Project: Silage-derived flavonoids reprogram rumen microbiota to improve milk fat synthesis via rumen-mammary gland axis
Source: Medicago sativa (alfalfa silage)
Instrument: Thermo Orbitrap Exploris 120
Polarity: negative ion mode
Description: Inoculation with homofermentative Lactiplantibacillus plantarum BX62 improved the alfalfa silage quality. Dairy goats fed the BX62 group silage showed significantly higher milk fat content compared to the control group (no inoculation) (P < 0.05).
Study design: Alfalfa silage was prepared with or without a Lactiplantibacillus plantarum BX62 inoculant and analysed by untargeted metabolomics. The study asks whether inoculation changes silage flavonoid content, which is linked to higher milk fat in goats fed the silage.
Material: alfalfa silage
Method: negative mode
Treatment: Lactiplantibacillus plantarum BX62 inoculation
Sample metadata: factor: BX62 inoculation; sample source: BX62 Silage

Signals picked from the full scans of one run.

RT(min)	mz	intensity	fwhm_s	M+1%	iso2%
4.74	369.2628	2.7e6	4	-	-
4.74	405.2583	1.9e6	3	-	-
4.74	508.2352	1.3e6	4	36	-
4.74	588.4745	1.2e6	26	49	31
4.74	471.3060	4.0e6	4	30	-
4.74	444.2859	2.7e6	4	29	26
4.74	641.2154	2.2e6	6	36	39
4.74	419.2749	1.5e6	3	25	-
4.74	668.2333	1.3e6	6	-	-
4.74	583.4921	1.2e6	2	-	-
4.74	611.4876	1.1e6	5	36	-
4.75	368.2787	3.2e6	4	23	-
4.75	618.5075	1.9e6	2	47	-
4.75	343.2839	1.3e6	4	-	-
4.75	383.2538	1.2e6	3	26	-
4.75	473.2903	1.2e6	3	-	-
4.75	466.2787	1.2e6	4	-	-
4.75	392.2912	1.2e6	3	-	-
4.75	503.2744	1.0e6	4	29	-
4.75	321.2185	9.9e5	3	-	-
4.75	637.4773	9.5e5	6	-	-
4.76	422.2661	4.3e6	3	23	32
4.76	449.2851	1.9e6	3	24	-
4.76	481.2096	1.6e6	9	-	-
4.76	299.2213	1.5e6	3	-	-
4.76	410.2888	1.2e6	3	-	-
4.76	403.3045	1.1e6	3	-	-
4.77	921.4821	2.8e6	6	58	19
4.77	443.2785	2.3e6	3	-	-
4.77	610.4582	1.8e6	8	43	35
4.77	349.2134	1.7e6	4	-	-
4.77	445.3669	1.5e6	7	-	-
4.78	365.2318	3.9e6	5	20	-
4.78	779.4192	1.9e6	6	-	-
4.78	354.2634	8.1e6	4	23	-
4.78	461.2891	2.4e6	4	27	-
4.78	456.2741	1.3e6	5	34	-
4.78	647.3776	1.1e6	7	45	-
4.78	669.3752	9.5e5	6	53	37
4.79	186.1127	2.2e6	5	-	-
4.79	417.2590	9.5e5	4	-	-
4.80	277.2161	2.6e6	6	18	-
4.80	426.2843	3.9e6	5	23	-
4.80	398.2453	2.0e6	3	23	33
4.80	373.2133	1.2e6	3	29	-
4.80	141.0160	9.9e5	6	-	-
4.80	425.2661	9.8e5	3	-	-
4.81	301.1648	4.9e6	2	17	-
4.81	362.2684	4.1e6	3	22	-
4.81	323.2580	3.6e6	3	21	-
4.81	809.4309	2.2e6	8	50	21
4.81	793.4361	2.2e6	7	46	-
4.81	604.4279	1.9e6	9	-	-
4.81	253.1063	1.6e6	8	-	-
4.81	410.2530	1.6e6	6	24	-
4.81	401.2449	1.3e6	3	24	33
4.81	601.4083	1.3e6	20	-	-
4.82	361.1857	3.1e6	3	26	-
4.82	321.2422	2.0e6	4	22	-
4.82	75.2620	9.8e5	2	-	-
4.82	374.2452	1.4e6	3	-	-
4.83	398.2895	7.6e6	5	23	-
4.83	603.4245	4.8e6	9	-	-
4.83	291.1956	2.1e6	5	-	-
4.83	459.3064	2.1e6	3	-	-
4.83	311.2579	1.7e6	3	-	-
4.84	269.2111	2.6e6	4	-	-
4.84	551.4299	1.6e6	2	-	-
4.84	387.2290	4.8e6	2	26	32
4.84	333.2186	4.0e6	3	22	31
4.84	619.2541	1.8e6	3	41	-
4.84	432.2876	1.3e6	4	-	-
4.84	505.3514	1.3e6	6	44	-
4.84	404.2560	1.1e6	4	-	-
4.85	483.3212	2.2e6	3	31	-
4.85	505.2898	1.2e6	4	-	-
4.85	595.4918	9.9e5	2	-	-
4.86	597.5078	7.6e6	2	34	-
4.86	468.2946	2.0e6	5	-	-
4.86	194.9050	2.0e6	2	-	-
4.86	699.3334	1.3e6	7	42	-
4.86	381.2614	1.1e6	7	-	-
4.86	478.2713	1.1e6	4	-	-
4.86	542.2195	1.0e6	3	41	-
4.86	621.5051	3.0e6	3	42	-
4.86	447.2739	2.8e6	3	36	-
4.86	449.3254	2.4e6	3	27	-
4.86	481.1366	1.9e6	11	28	-
4.86	475.3043	1.5e6	3	27	-
4.86	663.3719	1.5e6	6	40	-
4.86	191.0188	1.5e6	33	-	-
4.87	389.2892	5.3e6	3	25	-
4.87	117.0188	4.5e6	93	-	-
4.87	362.2545	2.5e6	3	-	-
4.87	75.3736	1.1e6	3	-	-
4.88	551.1457	4.9e6	3	50	30
4.88	399.1827	4.6e6	3	33	-
4.88	524.1098	3.6e6	3	43	30
4.88	445.2941	3.4e6	3	-	-
4.88	493.3347	1.4e6	3	23	-
